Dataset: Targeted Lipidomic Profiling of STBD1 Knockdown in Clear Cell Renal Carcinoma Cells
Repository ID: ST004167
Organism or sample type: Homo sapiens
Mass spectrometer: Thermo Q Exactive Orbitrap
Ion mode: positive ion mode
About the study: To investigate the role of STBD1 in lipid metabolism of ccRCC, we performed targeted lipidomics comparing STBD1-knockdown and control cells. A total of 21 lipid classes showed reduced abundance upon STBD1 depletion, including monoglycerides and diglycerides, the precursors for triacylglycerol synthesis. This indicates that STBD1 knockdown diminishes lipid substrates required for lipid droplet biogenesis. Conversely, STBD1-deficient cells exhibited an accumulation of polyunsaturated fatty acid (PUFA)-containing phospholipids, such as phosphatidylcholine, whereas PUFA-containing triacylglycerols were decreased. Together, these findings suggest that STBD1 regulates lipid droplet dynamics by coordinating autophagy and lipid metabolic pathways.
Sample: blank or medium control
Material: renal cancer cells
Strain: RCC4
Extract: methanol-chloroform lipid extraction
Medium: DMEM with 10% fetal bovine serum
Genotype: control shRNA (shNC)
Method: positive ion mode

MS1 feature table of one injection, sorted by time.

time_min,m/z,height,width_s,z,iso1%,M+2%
2.86,781.585,2.0e5,23,2,80,-
2.86,530.406,1.6e5,13,1,35,-
2.86,244.191,6.4e4,10,-,-,-
2.86,487.447,6.3e4,10,1,27,-
2.86,371.101,5.6e4,13,1,27,-
2.86,854.632,4.5e4,26,2,102,-
2.86,473.432,4.2e4,10,-,-,-
2.86,459.416,4.0e4,10,-,-,-
2.86,508.377,3.8e4,15,-,-,-
2.86,774.595,3.5e4,12,-,-,-
2.86,208.170,3.0e4,11,-,-,-
2.86,249.170,2.9e4,10,-,-,-
2.86,575.766,2.8e4,16,3,84,-
2.86,703.183,2.1e4,28,-,-,-
2.86,702.512,2.0e4,38,-,-,-
2.86,978.713,1.9e4,30,-,-,-
2.86,312.326,1.8e4,13,-,-,-
2.89,430.364,3.7e5,11,1,24,4
2.89,266.173,3.6e5,11,1,13,-
2.89,221.175,3.3e5,11,1,9,-
2.89,362.303,2.5e5,11,1,23,-
2.89,271.227,1.7e5,11,1,21,-
2.89,406.293,1.7e5,11,1,23,-
2.89,227.212,1.5e5,11,1,15,-
2.89,417.369,1.3e5,11,1,31,-
2.89,226.180,1.3e5,10,1,16,-
2.89,270.243,8.8e4,11,-,-,-
2.89,209.154,8.0e4,11,-,-,-
2.89,210.185,7.5e4,11,-,-,-
2.89,222.183,7.0e4,11,1,13,-
2.89,236.162,5.2e4,11,-,-,-
2.89,220.167,5.0e4,10,-,-,-
2.89,229.180,4.5e4,11,-,-,-
2.89,444.380,4.3e4,10,-,-,-
2.89,334.308,4.2e4,10,-,-,-
2.89,386.326,3.8e4,10,-,-,-
2.89,730.569,3.7e4,13,1,42,-
2.89,368.316,3.3e4,11,-,-,-
2.89,751.210,2.0e4,21,3,120,-
2.91,457.473,3.8e5,11,1,29,4
2.91,211.169,2.0e5,11,1,17,-
2.91,501.499,1.4e5,13,1,37,-
2.91,356.389,4.5e4,13,1,33,-
2.91,658.821,4.2e4,30,-,-,-
2.91,237.149,4.1e4,13,-,-,-
2.91,686.542,4.0e4,11,1,37,-
2.91,639.140,3.9e4,31,3,106,-
2.91,595.448,3.5e4,26,-,-,-
2.91,601.440,2.3e4,13,2,61,-
2.91,266.152,2.2e4,10,-,-,-
2.91,383.399,2.2e4,8,-,-,-
2.91,561.090,2.2e4,25,-,-,-
2.91,227.200,1.9e4,40,-,-,-
2.91,422.267,1.7e4,10,-,-,-
2.94,643.811,4.8e4,26,-,-,-
2.94,624.464,4.5e4,13,3,94,-
2.94,927.679,2.8e4,13,2,96,-
2.94,687.838,2.7e4,16,3,141,-
2.94,413.447,2.6e4,12,-,-,-
2.94,736.535,2.4e4,20,3,111,-
2.94,579.427,2.4e4,11,-,-,-
2.94,1000.726,2.2e4,20,-,-,-
2.97,284.295,5.3e4,13,-,-,-
2.97,832.618,5.1e4,23,2,93,-
2.97,673.162,3.7e4,18,3,113,-
2.97,499.484,2.0e4,11,-,-,-
2.97,670.310,1.8e4,10,-,-,-
2.99,356.352,1.5e5,10,1,23,-
2.99,658.486,3.9e4,18,1,43,-
2.99,428.410,3.8e4,10,1,26,-
2.99,905.666,3.7e4,16,2,87,-
2.99,609.789,3.4e4,28,3,116,-
2.99,344.262,3.3e4,13,-,-,-
2.99,642.516,3.0e4,11,1,42,-
2.99,721.860,2.6e4,33,-,-,-
2.99,920.617,1.8e4,18,2,112,-
3.02,340.358,6.0e4,10,1,24,-
3.02,453.168,4.0e4,58,-,-,-
3.02,898.604,3.0e4,20,2,97,-
3.02,653.283,2.8e4,12,1,42,-
3.02,686.464,2.1e4,12,-,-,-
3.02,673.831,2.0e4,31,-,-,-
3.05,510.393,1.3e5,15,1,33,-
3.05,411.308,9.1e4,12,1,24,-
3.05,538.388,2.3e4,13,-,-,-
3.05,510.294,2.1e4,12,-,-,-
3.05,617.584,1.8e4,22,-,-,-
3.08,466.330,2.5e5,13,1,26,-
3.08,810.605,2.0e5,25,2,102,-
3.08,598.490,3.0e4,12,1,39,-
3.08,691.419,3.0e4,12,1,40,-
3.08,722.195,2.9e4,26,-,-,-
3.08,595.782,2.6e4,21,-,-,-
3.08,488.313,2.6e4,10,-,-,-
3.08,472.415,2.6e4,12,-,-,-
3.08,707.393,2.5e4,12,1,58,-
3.08,956.700,2.5e4,26,2,150,-
3.08,979.215,2.2e4,26,2,66,-
3.08,722.530,1.8e4,36,-,-,-
3.10,883.653,4.4e4,25,2,102,-
3.10,659.156,3.0e4,21,-,-,-
3.13,445.400,9.4e4,10,-,-,-
3.13,644.146,5.1e4,25,-,-,-
3.13,220.167,4.9e4,10,-,-,-
3.13,237.149,4.4e4,13,-,-,-
3.13,876.590,4.0e4,18,2,96,-
3.13,595.113,3.8e4,26,-,-,-
3.13,245.175,3.5e4,11,-,-,-
3.13,707.185,3.2e4,28,3,126,-
3.13,264.157,1.9e4,10,-,-,-
3.13,630.139,1.7e4,25,-,-,-
3.16,424.283,3.0e5,13,1,30,-
3.16,266.173,2.2e5,11,-,-,-
3.16,244.191,2.1e5,11,1,15,-
3.16,221.175,2.1e5,10,-,-,-
3.16,362.303,1.7e5,11,1,28,-
3.16,430.364,1.3e5,10,1,30,-
3.16,211.169,1.2e5,10,-,-,-
3.16,298.347,1.1e5,11,1,25,-
3.16,226.180,8.6e4,11,1,13,-
3.16,431.385,7.2e4,13,-,-,-
3.16,236.162,5.9e4,10,-,-,-
3.16,287.222,5.8e4,11,-,-,-
3.16,294.168,4.7e4,11,-,-,-
3.16,222.183,4.6e4,13,-,-,-
3.16,210.185,3.4e4,13,-,-,-
3.16,227.164,2.9e4,11,-,-,-
3.16,554.463,2.8e4,12,-,-,-
3.16,354.409,2.4e4,13,-,-,-
3.16,756.552,2.1e4,18,-,-,-
3.16,644.478,2.1e4,26,3,99,-
3.16,770.893,1.9e4,20,3,70,-
3.19,391.342,1.5e5,12,1,25,-
3.19,854.578,4.9e4,18,2,96,-
3.19,430.388,3.0e4,10,-,-,-
3.19,580.438,2.7e4,20,3,86,-
3.22,468.346,9.1e4,12,1,21,-
3.22,573.557,7.9e4,13,1,37,-
3.22,861.639,5.2e4,23,2,84,-
3.22,429.298,4.6e4,10,-,-,-
3.22,692.509,4.1e4,13,3,93,-
3.22,408.369,3.1e4,15,-,-,-
3.22,566.431,3.1e4,27,-,-,-
3.22,560.421,2.6e4,23,-,-,-
3.22,615.130,2.3e4,25,-,-,-
3.22,539.350,2.2e4,10,-,-,-
3.22,755.883,2.0e4,22,3,109,-
3.24,538.445,1.3e5,10,1,33,-
3.24,833.066,3.9e4,22,2,60,-
3.24,934.688,2.7e4,28,2,112,-
3.24,678.503,2.7e4,30,3,84,-
3.27,629.136,4.5e4,28,3,81,-
3.27,741.207,2.2e4,20,3,102,-
3.30,811.555,2.3e4,20,-,-,-
3.33,439.340,6.1e4,12,1,20,-
3.33,832.564,5.1e4,22,-,-,-
3.33,810.551,5.1e4,20,2,105,-
3.33,368.425,3.7e4,13,1,28,-
3.33,677.834,3.4e4,33,3,145,-
3.33,1007.734,2.4e4,30,2,84,-
3.33,560.087,2.4e4,25,-,-,-
3.33,566.766,1.7e4,13,-,-,-
3.35,839.627,2.3e5,23,2,88,-
3.35,529.531,1.7e5,13,1,40,6
3.35,565.762,5.8e4,25,3,99,-
3.35,562.484,5.3e4,12,1,38,-
3.35,454.233,4.4e4,58,-,-,-
3.35,841.131,4.2e4,25,-,-,-
3.35,912.674,3.7e4,27,2,85,-
3.35,614.461,3.3e4,27,3,102,-
3.35,412.415,2.9e4,12,-,-,-
3.35,985.721,1.9e4,28,2,100,-
3.38,352.108,1.1e5,58,-,-,-
3.38,565.366,8.0e4,12,1,33,-
3.38,425.198,4.3e4,58,-,-,-
3.38,663.159,3.7e4,30,3,124,-
3.38,310.311,2.3e4,12,-,-,-
3.41,726.532,3.6e4,17,3,86,-
3.41,569.330,2.6e4,12,1,36,-
3.44,788.538,5.3e4,22,2,87,-
3.44,440.217,2.3e4,58,-,-,-
3.47,386.400,7.3e4,12,1,23,-
3.47,648.483,4.5e4,30,3,94,-
3.47,340.394,2.5e4,12,-,-,-
3.47,599.785,2.4e4,28,3,136,-
3.49,328.321,7.9e4,12,1,25,-
3.49,766.525,6.1e4,18,2,64,-
3.49,634.143,3.6e4,28,3,67,-
3.49,890.661,3.5e4,23,2,99,-
3.49,711.857,3.1e4,32,3,130,-
3.49,579.435,2.7e4,27,-,-,-
3.49,963.707,2.6e4,27,2,109,-
3.49,760.890,2.1e4,20,-,-,-
3.49,495.243,1.8e4,12,-,-,-
3.52,457.287,1.8e5,10,1,32,6
3.52,423.468,1.3e5,12,1,32,-
3.52,558.408,1.2e5,10,1,39,-
3.52,479.269,7.4e4,12,1,37,-
3.52,544.392,5.7e4,10,1,34,-
3.52,298.311,4.6e4,13,-,-,-
